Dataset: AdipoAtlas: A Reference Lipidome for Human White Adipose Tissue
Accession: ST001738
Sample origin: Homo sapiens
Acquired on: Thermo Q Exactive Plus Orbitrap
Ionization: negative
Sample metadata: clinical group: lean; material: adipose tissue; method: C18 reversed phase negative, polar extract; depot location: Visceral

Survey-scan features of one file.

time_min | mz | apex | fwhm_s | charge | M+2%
15.67 | 892.532 | 1.3e5 | 13 | - | -
15.67 | 135.011 | 5.2e4 | 39 | - | -
15.68 | 538.484 | 1.3e5 | 10 | - | -
15.68 | 960.519 | 7.1e4 | 12 | 1 | -
15.69 | 313.078 | 4.1e4 | 7 | - | -
15.73 | 826.561 | 6.1e5 | 21 | - | -
15.73 | 828.567 | 9.9e4 | 18 | - | -
15.73 | 780.518 | 6.0e4 | 13 | - | -
15.73 | 895.552 | 5.8e4 | 16 | 1 | -
15.76 | 167.837 | 4.0e4 | 13 | - | -
15.78 | 310.931 | 6.4e5 | 21 | - | -
15.78 | 962.535 | 5.3e4 | 13 | - | -
15.78 | 216.937 | 3.9e4 | 20 | - | -
15.80 | 333.898 | 8.1e4 | 32 | - | -
15.80 | 263.877 | 7.1e4 | 198 | - | -
15.80 | 206.973 | 4.8e5 | 64 | - | -
15.80 | 610.273 | 4.2e4 | 6 | - | -
15.81 | 1175.776 | 2.5e5 | 9 | 1 | 37
15.81 | 894.548 | 1.0e5 | 17 | - | -
15.81 | 762.529 | 8.1e4 | 17 | 1 | -
15.81 | 296.951 | 7.6e4 | 24 | - | -
15.81 | 764.564 | 5.3e4 | 16 | - | -
15.82 | 827.564 | 2.9e5 | 20 | - | -
15.82 | 160.935 | 1.3e5 | 16 | - | -
15.82 | 221.025 | 9.9e4 | 54 | - | -
15.82 | 396.891 | 5.6e4 | 13 | - | -
15.82 | 816.532 | 4.8e4 | 8 | 1 | -
15.82 | 620.302 | 4.5e4 | 17 | 1 | -
15.83 | 115.921 | 9.5e5 | 25 | - | -
15.83 | 138.860 | 1.8e5 | 254 | - | -
15.83 | 205.014 | 1.8e5 | 13 | - | -
15.83 | 105.017 | 1.3e5 | 16 | - | -
15.83 | 159.008 | 4.4e4 | 13 | - | -
15.84 | 310.931 | 8.7e5 | 10 | - | -
15.84 | 180.973 | 7.4e5 | 68 | - | -
15.84 | 294.953 | 4.0e5 | 223 | - | -
15.84 | 204.017 | 1.4e5 | 13 | - | -
15.84 | 625.449 | 8.4e4 | 11 | - | -
15.84 | 204.124 | 7.3e4 | 25 | - | -
15.84 | 104.021 | 6.9e4 | 15 | - | -
15.84 | 1004.677 | 4.6e4 | 10 | 1 | -
15.84 | 160.974 | 3.9e4 | 19 | - | -
15.85 | 362.941 | 4.7e5 | 222 | - | -
15.85 | 763.560 | 1.3e5 | 17 | - | -
15.85 | 364.938 | 6.8e4 | 26 | - | -
15.85 | 356.924 | 6.3e4 | 22 | - | -
15.85 | 813.548 | 6.1e4 | 11 | - | -
15.85 | 558.301 | 5.9e4 | 11 | - | -
15.85 | 592.352 | 5.9e4 | 10 | - | -
15.85 | 203.021 | 4.4e4 | 7 | - | -
15.85 | 335.896 | 4.3e4 | 31 | - | -
15.86 | 317.951 | 9.5e4 | 189 | - | -
15.86 | 328.904 | 4.4e4 | 25 | - | -
15.86 | 572.265 | 4.3e4 | 11 | - | -
15.86 | 115.021 | 7.9e4 | 15 | - | -
15.86 | 419.353 | 4.5e4 | 10 | - | -
15.87 | 591.348 | 1.3e5 | 12 | - | -
15.88 | 518.390 | 3.3e5 | 10 | - | -
15.88 | 116.921 | 1.2e5 | 31 | - | -
15.88 | 509.357 | 9.4e4 | 10 | 1 | 40
15.88 | 402.885 | 7.9e4 | 25 | - | -
15.88 | 156.981 | 7.1e4 | 26 | - | -
15.89 | 519.386 | 1.2e6 | 10 | 1 | 7
15.89 | 100.933 | 6.9e5 | 32 | - | -
15.89 | 404.882 | 4.9e4 | 19 | - | -
15.89 | 563.353 | 4.7e4 | 12 | - | -
15.90 | 801.549 | 2.2e5 | 20 | 1 | -
15.90 | 812.545 | 1.1e5 | 11 | - | -
15.90 | 790.516 | 4.9e4 | 10 | - | -
15.90 | 563.393 | 4.8e4 | 9 | - | -
15.91 | 158.975 | 1.3e6 | 5 | - | -
15.91 | 249.964 | 1.0e5 | 25 | - | -
15.91 | 365.342 | 9.5e4 | 9 | 1 | -
15.91 | 575.264 | 5.0e4 | 12 | - | -
15.92 | 159.975 | 1.6e5 | 32 | - | -
15.92 | 189.008 | 6.3e4 | 34 | - | -
15.92 | 823.550 | 5.6e4 | 10 | - | -
15.93 | 293.176 | 1.2e5 | 42 | - | -
15.93 | 557.305 | 4.9e4 | 13 | - | -
15.94 | 158.976 | 1.3e6 | 14 | - | -
15.95 | 586.505 | 2.1e5 | 11 | 1 | -
15.95 | 101.934 | 9.6e4 | 27 | - | -
15.95 | 576.476 | 5.4e4 | 11 | 1 | -
15.95 | 180.862 | 4.0e4 | 20 | - | -
15.96 | 944.509 | 1.0e5 | 9 | - | -
15.96 | 1069.671 | 4.6e4 | 10 | - | -
15.96 | 113.926 | 4.1e4 | 21 | - | -
15.99 | 545.454 | 1.9e5 | 10 | - | -
15.99 | 868.532 | 1.0e5 | 17 | - | -
15.99 | 1068.668 | 8.0e4 | 9 | - | -
15.99 | 1012.496 | 5.9e4 | 8 | - | -
15.99 | 945.512 | 4.5e4 | 15 | - | -
15.99 | 808.534 | 4.0e5 | 11 | 1 | 12
15.99 | 136.862 | 2.6e5 | 108 | - | -
15.99 | 876.521 | 1.7e5 | 9 | - | -
15.99 | 547.451 | 7.1e4 | 10 | - | -
15.99 | 622.466 | 4.9e4 | 8 | - | -
16.02 | 544.450 | 5.5e5 | 10 | - | -
16.02 | 546.447 | 1.8e5 | 10 | - | -
16.02 | 572.473 | 6.8e4 | 9 | - | -
